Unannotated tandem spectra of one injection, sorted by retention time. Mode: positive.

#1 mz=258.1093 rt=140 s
104.1067:100; 124.9997:5; 184.0732:9; 258.1130:61

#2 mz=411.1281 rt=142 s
91.0627:4; 127.0154:33; 135.0038:5; 144.0421:6; 162.0655:5;
197.0562:12; 207.8713:5; 227.0680:100; 270.7309:5; 327.8372:5;
353.0728:14; 397.3682:6

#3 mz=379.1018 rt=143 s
100.0636:33; 149.0708:100; 166.0858:55; 185.8390:32; 194.7842:33;
195.0031:58; 230.0486:66; 288.9923:56; 314.1496:75; 321.0519:55;
332.9859:71; 337.8620:38

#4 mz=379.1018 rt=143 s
89.0895:6; 149.0780:3; 194.8976:7; 231.1840:4; 315.2144:3;
321.0256:100; 333.0183:8; 343.2280:6; 347.2273:4; 360.1611:5;
361.2270:18; 362.2314:8; 370.8279:23

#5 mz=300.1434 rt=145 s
168.0858:12; 170.9506:4; 193.1601:6; 207.9729:4; 241.1436:6;
265.2139:4; 270.1807:5; 271.3195:5; 272.1907:9; 282.3184:21;
283.1645:100; 283.7846:3; 285.2559:4

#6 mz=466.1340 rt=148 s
114.0659:100; 127.0153:17; 197.0571:9; 227.0678:55; 353.0757:6;
393.0856:6

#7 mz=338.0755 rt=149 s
104.1281:4; 127.9464:3; 177.1808:3; 194.9232:3; 211.9323:10;
223.2717:3; 227.0527:5; 260.1952:3; 278.2075:6; 279.2381:3;
280.1414:62; 291.7378:4; 296.2929:8; 302.2562:6; 304.2387:5;
321.2090:100

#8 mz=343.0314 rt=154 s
137.9760:6; 177.1953:8; 180.9816:6; 202.9289:19; 211.2199:21;
212.1846:6; 221.0893:12; 231.1659:11; 242.0184:8; 244.9061:9;
255.0939:36; 258.1296:7; 261.0306:14; 263.0412:9; 268.2043:14;
279.2397:10; 281.2296:6; 282.2755:100; 283.0021:10; 301.1337:21;
302.1967:5; 308.2412:7; 311.2773:44; 313.2416:15; 315.1211:9;
324.2731:9; 325.3438:22; 326.2612:17

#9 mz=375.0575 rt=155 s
164.9732:3; 187.0705:1; 210.2082:2; 211.1803:2; 219.2704:1;
227.0151:6; 249.0594:6; 293.0021:45; 307.1329:2; 343.0557:13;
357.2142:4; 375.0523:100

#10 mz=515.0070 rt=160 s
104.9920:33; 186.9950:100; 268.9981:49

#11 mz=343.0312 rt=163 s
123.1557:7; 129.9065:9; 139.1510:26; 178.8924:7; 181.1573:28;
183.1011:14; 194.9868:31; 197.0410:18; 213.2224:27; 218.0754:6;
225.0854:12; 242.8363:7; 247.0844:7; 255.0770:100; 261.0266:43;
262.9146:8; 267.0813:8; 268.1703:23; 269.0638:22; 271.1962:14;
282.0993:19; 282.7021:15; 285.1403:14; 309.1863:8; 311.2582:13;
313.0049:12; 325.2113:33; 326.1467:15

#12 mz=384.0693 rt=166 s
123.9168:6; 283.1073:34; 302.0826:12; 305.0119:100; 320.1042:6

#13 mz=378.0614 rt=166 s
128.9531:7; 139.1714:3; 149.0709:100; 164.0703:6; 166.0861:44;
181.8348:3; 184.0959:12; 223.0558:7; 230.0477:43; 266.8706:3;
281.0980:6; 281.1154:6; 296.1401:21; 314.1492:15; 360.1016:36;
378.0583:56

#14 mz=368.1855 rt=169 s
104.9920:38; 186.9951:5; 202.0171:6; 204.1799:100; 286.1830:6;
289.1231:3

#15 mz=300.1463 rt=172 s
184.0157:9; 227.0581:100; 300.1447:91

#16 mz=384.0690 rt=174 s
123.9341:5; 283.0505:34; 305.0652:100; 320.0958:53

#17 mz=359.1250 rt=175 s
266.0843:12; 271.1803:4; 282.3396:5; 283.9580:94; 324.0837:73;
340.4084:4; 341.9981:100

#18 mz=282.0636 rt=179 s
193.1261:6; 206.1107:33; 207.1165:16; 221.0886:6; 221.1219:94;
222.1279:100; 240.2162:7; 249.1162:8; 250.1227:22; 250.1781:9;
282.0622:18

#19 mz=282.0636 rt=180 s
99.0535:5; 138.0391:11; 145.1778:4; 168.1082:3; 179.2178:3;
205.1849:3; 206.0947:23; 212.1535:5; 221.0960:14; 222.1609:20;
223.9128:100; 239.1754:4; 240.0717:4; 249.1663:55; 250.1472:57;
254.2195:4; 263.3109:19; 264.1857:41; 265.2874:10

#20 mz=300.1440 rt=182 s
163.1565:5; 168.1112:18; 184.1049:3; 212.1971:5; 227.1205:100;
240.0499:4; 240.9786:5; 243.1181:4; 254.2952:3; 259.2113:7;
270.1195:5; 272.2558:10; 281.0915:4; 282.1824:20; 283.0885:74

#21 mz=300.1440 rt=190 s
99.0211:8; 164.0944:3; 164.9963:5; 168.1812:4; 172.1336:4;
207.1794:4; 211.2188:3; 212.0564:4; 227.1374:44; 240.0791:6;
241.2175:19; 256.1069:4; 258.0544:5; 268.2711:8; 272.2545:14;
282.2439:42; 283.1255:100

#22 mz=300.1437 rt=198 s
109.0708:4; 129.9357:3; 150.9537:4; 159.0737:7; 165.0022:5;
168.1629:8; 169.1975:4; 211.2218:6; 212.0038:5; 215.0196:6;
216.1612:4; 227.0600:44; 236.1500:4; 237.2057:12; 240.2986:17;
241.2188:14; 253.1666:7; 254.1570:5; 257.1909:8; 258.2458:3;
264.2579:8; 265.2069:7; 266.2528:5; 282.2489:91; 283.2121:100

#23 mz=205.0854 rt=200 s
104.0707:6; 105.0738:5; 109.1023:3; 135.0799:3; 145.1012:4;
150.9603:3; 159.1165:5; 163.1119:5; 177.0910:6; 177.1237:4;
183.9524:3; 187.0755:4; 187.1125:7; 188.0710:4; 205.0884:100

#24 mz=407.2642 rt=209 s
123.0057:6; 165.0075:4; 166.9617:4; 225.0423:3; 249.0316:5;
255.1534:4; 269.0452:4; 282.2584:3; 290.1352:3; 293.2065:4;
306.9432:6; 309.0471:8; 313.1061:4; 317.3728:4; 319.1427:5;
345.3353:3; 347.2034:9; 349.1725:4; 350.3788:5; 351.0302:9;
361.2958:9; 362.1104:4; 371.2289:26; 375.1565:4; 384.9261:5;
389.2099:100; 390.1884:14; 407.2648:16

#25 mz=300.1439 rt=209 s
100.1396:9; 123.1062:11; 142.0210:4; 156.9876:4; 159.0623:3;
165.1976:4; 186.9767:5; 194.2043:5; 198.7962:23; 200.1082:10;
222.0163:10; 227.1603:24; 228.0152:7; 240.1649:6; 244.0550:3;
252.2073:4; 254.0883:4; 258.1494:11; 259.1707:3; 264.3317:4;
265.2005:11; 270.3164:7; 282.2011:100; 283.1860:74; 284.0934:6

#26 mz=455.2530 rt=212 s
149.9532:7; 164.9987:100; 260.1670:4; 303.1302:53; 437.0761:8

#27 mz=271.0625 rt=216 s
85.0432:11; 107.1307:7; 113.0715:38; 123.0140:10; 132.9821:10;
145.0303:6; 165.0089:7; 169.0738:12; 170.8159:19; 173.1040:12;
177.1112:9; 180.1315:8; 183.1067:9; 199.0464:13; 201.1830:20;
207.1262:10; 208.1199:7; 209.1419:13; 210.1467:6; 211.1078:22;
223.0878:11; 225.0471:15; 228.1268:9; 229.0228:25; 230.0435:38;
235.0643:5; 253.2996:100; 254.1281:18

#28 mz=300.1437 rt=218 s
97.0553:12; 131.0863:4; 134.1242:9; 137.1807:5; 138.1058:7;
143.0920:18; 168.0412:22; 184.1138:4; 185.1009:15; 197.1065:8;
199.1994:9; 215.1273:12; 223.0100:9; 224.8056:6; 225.9884:10;
227.1325:52; 228.1127:11; 229.2750:4; 240.8353:14; 247.2690:5;
254.2202:39; 256.9087:9; 257.9376:5; 264.1247:29; 266.9248:23;
270.8148:11; 282.2090:93; 283.1332:100

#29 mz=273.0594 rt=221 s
127.0147:12; 132.9725:19; 135.0694:6; 144.9571:10; 147.0612:11;
148.1562:22; 158.0089:13; 163.0398:13; 166.1867:11; 185.1133:4;
190.0296:3; 203.1914:9; 212.0653:8; 214.0547:11; 227.1324:21;
231.2395:18; 237.8977:15; 245.2907:13; 255.1508:100; 256.2135:17

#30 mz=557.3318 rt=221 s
96.1084:4; 98.0127:3; 107.1281:3; 164.9296:100; 210.9297:3;
244.8963:8; 244.9549:3; 396.8216:4; 511.3528:4; 539.2096:5;
540.7589:4; 550.7442:5

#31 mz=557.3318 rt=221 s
164.9243:15; 238.9040:3; 244.9669:7; 267.2697:4; 284.8371:8;
295.1165:4; 299.2975:3; 309.2874:4; 375.8295:4; 425.3083:6;
459.0818:8; 483.7408:5; 494.2359:5; 497.0656:4; 499.0063:4;
521.3353:5; 525.1826:4; 538.5212:11; 539.1924:100; 539.9348:44;
540.8409:4

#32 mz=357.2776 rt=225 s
135.0418:25; 147.0349:13; 149.0509:20; 161.0527:27; 163.0445:16;
175.0760:23; 181.1204:13; 189.0656:22; 195.1330:25; 201.0988:18;
203.1675:26; 207.0311:17; 209.1595:12; 215.1383:56; 221.0994:88;
229.1014:42; 235.0777:48; 243.1876:49; 247.1337:74; 249.1660:28;
257.1529:14; 261.1527:61; 275.1777:78; 297.1996:12; 301.1653:13;
321.2470:39; 339.2202:100; 340.0499:20

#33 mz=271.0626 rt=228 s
109.1408:7; 111.0713:5; 113.0352:13; 123.1073:4; 124.0409:5;
139.9346:4; 143.0997:9; 147.0851:17; 183.2035:4; 184.0005:7;
193.0541:16; 195.9983:4; 197.1625:33; 201.0011:5; 209.2127:5;
210.0932:41; 211.1827:9; 212.0521:17; 212.9535:19; 214.8347:18;
221.9620:5; 225.1234:12; 229.1638:22; 230.2349:11; 235.1481:46;
252.1641:18; 253.2139:100; 254.1065:29

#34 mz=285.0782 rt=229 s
95.0520:6; 105.0837:13; 118.0018:19; 123.0888:7; 127.0894:32;
133.1679:12; 136.9658:6; 154.1202:6; 158.1888:6; 159.0847:8;
163.1567:9; 170.1185:19; 179.0768:10; 181.0120:20; 197.1791:11;
198.0413:16; 208.2206:6; 208.9734:10; 221.0446:8; 224.2032:25;
229.0746:7; 241.3028:12; 242.8354:13; 244.2545:24; 252.7377:13;
257.0374:35; 267.2238:100; 268.1876:6

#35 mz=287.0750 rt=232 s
201.0160:100; 202.0336:24; 269.1689:4

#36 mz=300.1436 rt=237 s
227.0183:4; 240.0602:3; 282.1565:17; 283.1216:100

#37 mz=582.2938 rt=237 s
98.0286:12; 116.9167:11; 157.8895:10; 195.0410:28; 217.7729:11;
369.1829:17; 439.1303:56; 495.1899:100; 538.3841:12; 542.8535:11

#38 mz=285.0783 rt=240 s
85.0018:20; 95.0280:20; 112.9819:16; 121.1060:7; 133.0455:13;
138.8995:9; 140.0995:8; 143.1172:8; 147.0968:21; 175.1995:14;
181.1957:42; 193.1145:10; 193.9343:12; 197.1237:16; 199.0679:16;
201.0830:98; 202.9005:11; 203.9673:9; 211.0465:44; 226.2743:7;
229.1618:28; 245.1469:9; 249.1995:13; 253.0104:33; 257.2184:20;
267.1551:100; 269.3111:16; 271.1951:8

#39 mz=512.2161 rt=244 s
101.0593:3; 112.0155:32; 127.0163:3; 164.0466:6; 164.9294:18;
182.0576:13; 184.0730:7; 189.0306:9; 195.0417:14; 212.0680:100;
227.0675:10; 230.0928:5; 241.0620:12; 245.0933:28; 283.0144:4;
339.0739:11; 386.2081:11; 401.2082:74; 413.7783:6; 431.7860:35;
439.1254:6; 495.1902:9; 512.2141:4

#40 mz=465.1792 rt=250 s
387.1632:42; 407.1971:3; 408.1434:13; 409.1031:100; 433.1121:68

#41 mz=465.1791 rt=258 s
387.2005:37; 407.1654:4; 408.1955:15; 409.1362:100; 433.1656:59

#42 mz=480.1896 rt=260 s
150.0314:3; 179.0464:33; 180.0410:30; 275.0075:4; 313.1222:3;
351.0389:14; 369.1819:12; 407.1011:100; 423.1330:5; 424.1294:19;
463.1635:63; 480.1921:29

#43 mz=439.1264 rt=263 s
164.9507:3; 194.9617:60; 283.0913:7; 313.0345:100; 382.9581:32

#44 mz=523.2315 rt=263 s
403.0263:4; 460.0601:4; 463.1058:63; 465.0340:100; 484.9993:3;
505.1225:16

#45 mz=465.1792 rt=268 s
117.0098:6; 165.0309:9; 181.0258:4; 189.0309:6; 245.0935:17;
275.0077:5; 313.1196:5; 321.0284:7; 331.1299:96; 353.0496:5;
369.1822:16; 377.0909:41; 387.1928:64; 408.1050:9; 409.1146:50;
433.1535:100; 447.1690:6; 465.1779:28

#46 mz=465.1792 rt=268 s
331.0508:5; 387.1030:65; 407.0566:5; 408.0632:27; 409.0249:87;
433.0580:100

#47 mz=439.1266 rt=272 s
164.9519:5; 194.9916:100; 283.0528:6; 313.0736:91; 382.9841:41

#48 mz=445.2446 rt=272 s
179.1297:4; 255.0829:5; 273.0416:7; 285.1542:7; 325.1441:3;
353.2514:8; 361.1414:10; 385.1566:13; 387.3345:5; 399.2263:5;
409.3097:18; 427.2802:100; 428.2243:9; 429.0630:69; 436.7863:5

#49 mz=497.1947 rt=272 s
127.0153:10; 165.0309:8; 179.0464:6; 181.0259:22; 182.0289:9;
183.0300:5; 195.0415:64; 196.0448:31; 197.0459:24; 209.0573:4;
245.0942:4; 246.0965:4; 283.1090:7; 284.1122:10; 285.1151:6;
313.1195:15; 314.1233:26; 315.1252:20; 369.1823:19; 370.1853:47;
371.1880:48; 384.0684:4; 385.0691:5; 439.1276:15; 440.1313:71;
441.1328:100; 497.1961:83

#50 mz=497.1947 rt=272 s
370.1484:10; 371.1254:6; 439.1616:22; 440.1022:100; 441.0493:70

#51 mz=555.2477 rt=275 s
457.0712:4; 495.1599:23; 496.1374:91; 497.2039:100; 537.4676:4

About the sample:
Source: Homo sapiens
Instrument: LTQ Velos ETD
Method: LC-MS/MS lipidomics positive mode
Clinical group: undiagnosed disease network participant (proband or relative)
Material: blood plasma
Title: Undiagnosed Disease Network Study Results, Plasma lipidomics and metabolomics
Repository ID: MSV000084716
